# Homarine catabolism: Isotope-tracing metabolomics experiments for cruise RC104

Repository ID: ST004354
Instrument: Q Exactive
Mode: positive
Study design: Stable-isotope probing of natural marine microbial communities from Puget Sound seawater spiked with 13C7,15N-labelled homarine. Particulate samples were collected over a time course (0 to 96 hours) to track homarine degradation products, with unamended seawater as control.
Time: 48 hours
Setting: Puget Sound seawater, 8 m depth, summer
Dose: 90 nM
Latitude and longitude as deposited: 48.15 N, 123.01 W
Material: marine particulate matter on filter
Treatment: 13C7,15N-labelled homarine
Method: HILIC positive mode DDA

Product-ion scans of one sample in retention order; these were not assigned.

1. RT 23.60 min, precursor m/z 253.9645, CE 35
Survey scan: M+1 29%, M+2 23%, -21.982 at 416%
[230.9487,1000] [212.9382,907] [248.9466,434] [253.9644,72] [226.9361,57] [189.0186,36] [76.0957,36] [226.9611,36] [125.0739,33] [81.9762,32] [73.9733,31]

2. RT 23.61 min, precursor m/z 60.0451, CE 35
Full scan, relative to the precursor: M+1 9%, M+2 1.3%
[60.0451,1000] [60.0814,6]

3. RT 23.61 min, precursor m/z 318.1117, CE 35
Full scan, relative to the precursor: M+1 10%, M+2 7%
[313.1062,1000] [290.0902,731] [295.0956,707] [248.0434,468] [254.0329,249] [270.0641,189] [288.0748,173] [272.0436,152] [272.0800,135] [219.0172,128] [230.0330,126] [318.1120,101] [268.0491,90] [286.0594,70] [201.0068,48] [283.9362,45] [224.9443,43] [206.9337,32] [268.9459,31] [128.0558,31]

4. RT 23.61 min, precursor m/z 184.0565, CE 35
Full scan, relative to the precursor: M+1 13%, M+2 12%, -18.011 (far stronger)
[161.0406,1000] [156.0077,871] [137.9972,835] [117.0510,687] [135.0615,603] [136.0454,581] [118.0352,456] [155.0068,408] [179.0237,393] [179.0511,386] [143.0299,367] [136.9965,331] [161.0133,308] [178.9339,208] [161.0592,159] [160.9232,139] [100.0249,139] [143.0485,124] [138.0430,113] [178.0231,107] [120.0324,78] [113.1076,76] [160.0121,70] [119.9874,67] [179.0700,61] [99.0408,59] [99.8842,59] [154.0109,55] [119.9949,54] [153.0091,52] [127.0401,52] [70.9596,50] [162.9945,47] [120.0458,43]

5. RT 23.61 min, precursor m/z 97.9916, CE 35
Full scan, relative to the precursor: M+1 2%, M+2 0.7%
[56.9655,1000]

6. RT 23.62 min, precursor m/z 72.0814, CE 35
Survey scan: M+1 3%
[72.0814,1000] [55.0550,197] [57.0581,73]

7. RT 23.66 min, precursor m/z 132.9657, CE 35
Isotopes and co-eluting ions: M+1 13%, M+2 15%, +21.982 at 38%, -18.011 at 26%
[72.0814,1000] [104.9592,406] [61.9722,372] [113.0045,369] [118.8430,356]

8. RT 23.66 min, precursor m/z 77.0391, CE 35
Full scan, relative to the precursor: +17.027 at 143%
[51.0237,1000] [77.0392,781] [50.0159,278] [53.0393,161] [58.5270,64] [57.4302,61]

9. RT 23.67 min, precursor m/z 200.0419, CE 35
[177.0261,1000] [150.9763,884] [154.0100,632] [159.0157,388] [135.9996,383] [194.9868,347] [132.9659,335] [134.0126,211] [168.9871,183] [176.9806,161] [135.9919,144] [152.9735,144] [141.0005,139] [176.9888,129] [153.0093,113] [117.9811,93] [176.0255,92] [176.9513,89] [99.9709,89] [173.9587,84] [184.9532,77] [116.0022,71] [85.0497,71] [95.8863,66]

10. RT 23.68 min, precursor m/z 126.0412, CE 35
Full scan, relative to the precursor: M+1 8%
[121.0150,1000] [101.0253,768] [102.0223,637] [103.0256,548] [120.0327,507] [121.0357,475] [84.9603,420] [119.0354,420] [85.0515,188] [120.0143,149] [120.9813,127] [103.0193,120] [84.0564,87] [100.0247,86] [60.0232,82] [63.0258,73]

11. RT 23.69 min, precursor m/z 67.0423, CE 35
[67.0423,1000] [59.4098,752] [64.1504,674] [52.2353,605] [54.8284,567]

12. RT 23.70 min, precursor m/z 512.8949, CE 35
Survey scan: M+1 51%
[310.9089,1000] [223.2393,958] [282.9334,799] [432.2578,686] [280.9067,683] [303.2256,664] [76.0017,650] [64.0152,613] [78.9445,582] [482.3775,562] [118.9302,558] [63.9861,513]

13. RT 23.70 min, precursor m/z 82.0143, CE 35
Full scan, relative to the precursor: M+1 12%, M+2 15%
[71.0298,1000] [80.0350,225] [56.9656,41] [82.0144,38] [62.0245,38] [77.0090,32]

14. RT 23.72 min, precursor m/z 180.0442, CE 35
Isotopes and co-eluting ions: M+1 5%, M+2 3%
[153.0093,1000] [134.9988,839] [176.0253,491] [158.0148,305] [116.9884,35]

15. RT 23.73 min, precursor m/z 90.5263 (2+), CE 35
[72.0814,1000] [56.9655,497] [76.5157,183] [79.0184,151] [67.5106,145] [88.0237,90] [73.0848,74] [70.0658,60] [85.5211,42] [58.5054,38]

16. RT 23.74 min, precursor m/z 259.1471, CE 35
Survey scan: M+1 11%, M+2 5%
[212.9884,1000] [212.9759,820] [209.9678,789] [236.0047,641] [235.9917,593] [191.9569,291] [253.9800,267] [64.0976,256] [113.8896,248] [62.8953,245]

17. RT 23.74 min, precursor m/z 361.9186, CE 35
[221.1710,1000] [268.9452,732] [286.9291,706] [224.9440,629] [268.9060,629] [206.9331,392] [294.8866,368] [347.2004,353] [322.2400,346] [236.0808,345] [118.9437,325] [284.9510,323] [119.0075,306] [312.9905,299] [134.8871,286] [150.1091,271]

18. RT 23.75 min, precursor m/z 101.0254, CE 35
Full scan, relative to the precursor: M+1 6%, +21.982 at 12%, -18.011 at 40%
[59.0611,1000] [101.0255,677] [56.0502,222] [59.9616,217] [60.0452,117] [55.0549,85]

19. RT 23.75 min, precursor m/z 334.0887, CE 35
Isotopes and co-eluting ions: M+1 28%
[288.0571,1000] [306.0677,886] [286.0417,107] [311.0725,87] [270.0473,71] [304.0529,62] [329.0840,53] [131.9185,44] [310.9151,44] [249.9453,43] [258.9352,39] [66.8809,38] [56.0752,36] [179.1030,35]

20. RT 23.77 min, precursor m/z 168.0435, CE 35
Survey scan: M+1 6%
[145.0276,1000] [102.0223,786] [120.0326,641] [163.0381,355] [122.0118,286] [140.0221,188] [84.0118,68] [104.0013,52] [168.0436,42] [100.0246,37]

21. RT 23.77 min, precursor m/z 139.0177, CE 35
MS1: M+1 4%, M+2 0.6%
[56.9655,1000] [134.0123,751] [97.9917,633] [116.0020,426] [111.0921,175] [52.0485,124]

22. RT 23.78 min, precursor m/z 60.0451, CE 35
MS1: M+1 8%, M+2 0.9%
[60.0451,1000]

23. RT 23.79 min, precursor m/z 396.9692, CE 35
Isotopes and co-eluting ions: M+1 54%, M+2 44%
[326.8851,1000] [370.8980,691] [192.9900,647] [216.0057,523] [64.0080,510] [210.9998,497] [234.0152,412] [64.0424,389] [260.7678,360] [114.0222,336] [201.9694,329] [135.0430,324] [100.0054,312]

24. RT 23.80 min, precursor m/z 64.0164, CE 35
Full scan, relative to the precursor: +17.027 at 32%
[59.4404,1000] [59.3995,927] [53.3715,876] [62.0568,771] [59.7285,766] [59.2968,753] [59.6744,742]

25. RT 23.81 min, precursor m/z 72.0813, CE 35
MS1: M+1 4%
[72.0814,1000] [55.0550,194] [57.0581,65]

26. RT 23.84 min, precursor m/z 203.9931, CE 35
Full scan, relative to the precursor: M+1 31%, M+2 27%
[154.9980,1000] [178.0141,598] [173.0087,310] [180.9091,115] [198.9190,98] [136.9875,64] [160.0034,40] [198.9887,38] [136.9963,36] [180.9916,31]

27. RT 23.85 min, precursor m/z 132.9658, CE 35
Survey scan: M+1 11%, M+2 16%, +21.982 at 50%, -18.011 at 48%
[72.0813,1000] [88.0219,470] [63.0265,337] [108.9953,327] [96.0750,305]

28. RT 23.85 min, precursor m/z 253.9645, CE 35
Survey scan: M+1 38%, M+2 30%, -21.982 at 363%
[230.9485,1000] [212.9381,884] [248.9463,468] [220.2746,117] [104.1198,45] [127.0558,38] [142.1600,35]

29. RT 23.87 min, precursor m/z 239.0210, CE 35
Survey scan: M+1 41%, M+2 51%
[192.9893,1000] [210.9997,916] [215.9720,471] [216.0051,454] [234.0156,380] [193.1333,246] [230.9485,162] [212.9381,139] [221.1283,52] [165.1384,46] [212.1279,41] [197.9613,31]

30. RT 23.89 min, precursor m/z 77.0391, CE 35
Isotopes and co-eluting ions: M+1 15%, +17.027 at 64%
[51.0237,1000] [77.0392,898] [50.0159,266] [53.0393,229] [61.5270,62] [50.4212,62] [61.7042,60] [73.0985,56]

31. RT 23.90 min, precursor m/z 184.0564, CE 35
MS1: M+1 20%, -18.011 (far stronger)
[161.0406,1000] [156.0077,850] [137.9971,791] [117.0510,542] [135.0613,456] [136.0454,434] [118.0351,389] [179.0237,373] [179.0511,367] [161.0587,353] [155.0066,349] [143.0303,270] [161.0130,262] [136.9963,255] [143.0485,184] [100.0246,169] [178.0230,124] [184.0569,95] [178.9333,92] [179.0697,79] [161.0654,72] [138.0433,71] [120.0322,67] [160.9230,67] [160.0124,61] [135.9992,53] [181.1785,52] [153.1262,46] [54.0713,46] [154.0100,45] [50.0211,44]

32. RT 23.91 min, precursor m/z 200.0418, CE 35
[177.0263,1000] [150.9763,925] [194.9870,499] [154.0100,457] [159.0156,438] [132.9658,410] [135.9996,320] [168.9868,291] [176.9801,248] [134.0124,152] [134.9989,146] [141.0004,124] [153.0091,124] [173.9590,121] [176.0257,113] [99.9710,111] [173.9917,104] [135.9919,94] [176.9888,94] [134.9636,82] [176.9510,78] [152.9738,77] [170.9846,69] [194.0356,67] [57.9647,65] [60.0163,63]

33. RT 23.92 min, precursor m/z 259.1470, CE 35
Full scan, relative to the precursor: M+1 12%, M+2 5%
[236.0047,1000] [212.9883,993] [222.1769,831] [209.9677,688] [212.9765,648] [214.9365,635] [235.9714,523] [235.9923,518] [247.0928,444] [150.1299,401] [111.8417,394] [66.0806,389] [85.8845,375]

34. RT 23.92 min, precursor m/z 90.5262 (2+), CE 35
[72.0814,1000] [56.9655,568] [76.5157,274] [67.5105,268] [79.0185,185] [88.0236,174] [85.5207,83] [73.0847,68] [70.0657,58] [72.6921,42] [55.0550,35] [58.5053,34] [56.0583,33] [79.2039,32]

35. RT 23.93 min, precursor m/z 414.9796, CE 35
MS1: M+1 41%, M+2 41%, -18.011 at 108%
[214.1264,1000] [301.9968,168] [251.9806,161] [274.9597,95] [344.8828,91] [83.0962,86] [63.9868,82] [380.4352,82] [202.0301,80] [97.0439,71] [76.0049,70] [342.1353,66] [72.9102,64] [67.0209,64] [66.9603,62]

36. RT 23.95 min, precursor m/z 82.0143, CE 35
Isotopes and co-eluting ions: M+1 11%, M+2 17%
[71.0297,1000] [80.0349,229] [77.0090,32] [82.0143,32]

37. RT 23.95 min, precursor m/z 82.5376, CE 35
[71.0297,1000] [80.0350,224]

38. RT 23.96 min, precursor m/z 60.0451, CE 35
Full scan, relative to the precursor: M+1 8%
[60.0451,1000]

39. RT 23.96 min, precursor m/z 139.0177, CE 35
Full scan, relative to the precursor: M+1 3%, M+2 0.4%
[56.9655,1000] [134.0123,778] [116.0021,721] [97.9917,549] [52.9768,141] [57.8940,136] [128.1321,122] [79.9883,121] [103.9745,119]

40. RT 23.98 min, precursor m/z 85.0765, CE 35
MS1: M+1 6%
[85.0765,1000] [58.0658,213] [68.0501,75]
